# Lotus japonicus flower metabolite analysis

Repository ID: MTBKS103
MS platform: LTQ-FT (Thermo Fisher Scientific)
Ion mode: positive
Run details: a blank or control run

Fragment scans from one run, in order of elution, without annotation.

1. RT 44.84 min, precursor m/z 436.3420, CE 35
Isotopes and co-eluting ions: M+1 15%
149.0622;3
390.9371;100
392.0152;4

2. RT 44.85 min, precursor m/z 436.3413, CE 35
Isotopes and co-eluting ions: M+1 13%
149.0808;2
278.9366;2
390.9616;100
392.0148;5

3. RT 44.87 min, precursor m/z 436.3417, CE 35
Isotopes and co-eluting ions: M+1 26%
149.1603;3
278.9620;2
390.3603;11
391.0133;100
392.1333;4

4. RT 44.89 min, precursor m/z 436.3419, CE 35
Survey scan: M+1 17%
149.1300;3
278.9914;2
390.9219;100
392.0782;4

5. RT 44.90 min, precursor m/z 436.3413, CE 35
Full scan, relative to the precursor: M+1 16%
149.1149;3
390.9106;100
391.9350;3

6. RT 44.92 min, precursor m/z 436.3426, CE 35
149.0348;3
279.0757;2
390.9625;100
392.0803;5

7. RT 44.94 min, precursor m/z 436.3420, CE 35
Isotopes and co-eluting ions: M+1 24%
149.0444;4
279.0142;2
390.9551;100
391.9821;5

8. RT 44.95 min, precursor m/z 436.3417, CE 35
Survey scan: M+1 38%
149.0679;2
390.4045;8
391.0158;100
392.0999;3

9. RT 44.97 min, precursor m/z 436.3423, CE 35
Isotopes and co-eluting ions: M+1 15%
148.9628;3
278.9177;2
390.9419;100
392.0151;5

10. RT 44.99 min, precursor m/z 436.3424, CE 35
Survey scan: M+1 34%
149.1245;3
390.9347;100
391.8712;4

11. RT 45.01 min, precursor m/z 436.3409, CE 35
149.0567;3
390.9612;100
391.9075;4

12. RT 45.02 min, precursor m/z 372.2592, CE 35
133.1542;3
327.1487;100
328.1631;13

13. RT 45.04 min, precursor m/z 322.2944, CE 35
149.1379;14
156.0811;25
171.1577;12
173.1643;11
190.8757;19
209.0959;12
234.8434;7
249.1277;37
259.1899;9
263.0805;15
264.0759;10
268.3070;9
275.1758;21
276.0900;20
277.1254;100
278.0451;7
280.0119;58
280.9745;46
281.8755;14
282.8235;17
285.2141;9
287.0872;12
295.3027;7
297.3235;7
303.2850;19
304.3673;43
305.0661;39
320.7439;8

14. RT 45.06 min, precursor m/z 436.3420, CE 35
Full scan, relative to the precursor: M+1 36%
149.1749;3
278.9290;2
391.0045;100
391.9923;4

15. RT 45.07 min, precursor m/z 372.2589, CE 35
133.1562;3
327.2013;100
328.2136;14

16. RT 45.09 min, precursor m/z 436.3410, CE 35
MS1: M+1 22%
149.0696;3
390.2703;7
390.9411;100
391.9155;5

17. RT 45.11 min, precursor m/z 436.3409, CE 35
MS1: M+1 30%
149.0093;3
390.9515;100
392.0817;5

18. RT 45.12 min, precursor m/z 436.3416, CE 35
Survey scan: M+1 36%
149.0808;3
390.9671;100
392.0481;5

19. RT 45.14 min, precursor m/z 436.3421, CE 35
149.0972;3
390.9879;100
392.0295;4

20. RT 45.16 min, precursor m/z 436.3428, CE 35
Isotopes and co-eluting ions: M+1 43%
149.0833;3
390.9287;100
392.0256;4

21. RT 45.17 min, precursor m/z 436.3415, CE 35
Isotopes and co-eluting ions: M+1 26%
149.0922;3
279.0328;2
390.9184;100
391.8997;3

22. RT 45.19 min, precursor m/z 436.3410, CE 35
149.0136;2
390.9260;100
391.9854;3

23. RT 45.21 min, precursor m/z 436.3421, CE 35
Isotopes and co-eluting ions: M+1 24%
149.1234;3
390.9126;100
391.9379;4

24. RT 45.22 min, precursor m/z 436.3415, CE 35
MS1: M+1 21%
149.1250;2
278.9745;2
390.3224;7
390.9656;100
391.9976;4

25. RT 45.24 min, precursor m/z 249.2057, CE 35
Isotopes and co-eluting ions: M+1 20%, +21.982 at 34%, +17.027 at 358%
115.0285;34
116.0515;2
117.1381;11
173.0269;100
174.0799;9
175.0787;6
230.9519;6

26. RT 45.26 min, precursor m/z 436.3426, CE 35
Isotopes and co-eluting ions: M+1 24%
149.1285;3
278.9445;3
390.9287;100
392.0094;5

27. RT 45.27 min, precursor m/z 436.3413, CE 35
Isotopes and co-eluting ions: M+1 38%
149.0717;3
278.9270;2
390.9352;100
391.9683;6

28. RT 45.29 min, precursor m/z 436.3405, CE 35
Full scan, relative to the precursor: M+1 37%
149.1272;4
278.9713;3
390.9205;100
391.8812;4

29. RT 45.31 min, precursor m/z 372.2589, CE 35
327.1308;100
328.2186;14

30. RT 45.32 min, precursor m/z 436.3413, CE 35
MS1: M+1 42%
149.1285;3
278.9986;2
390.9235;100
392.0560;4
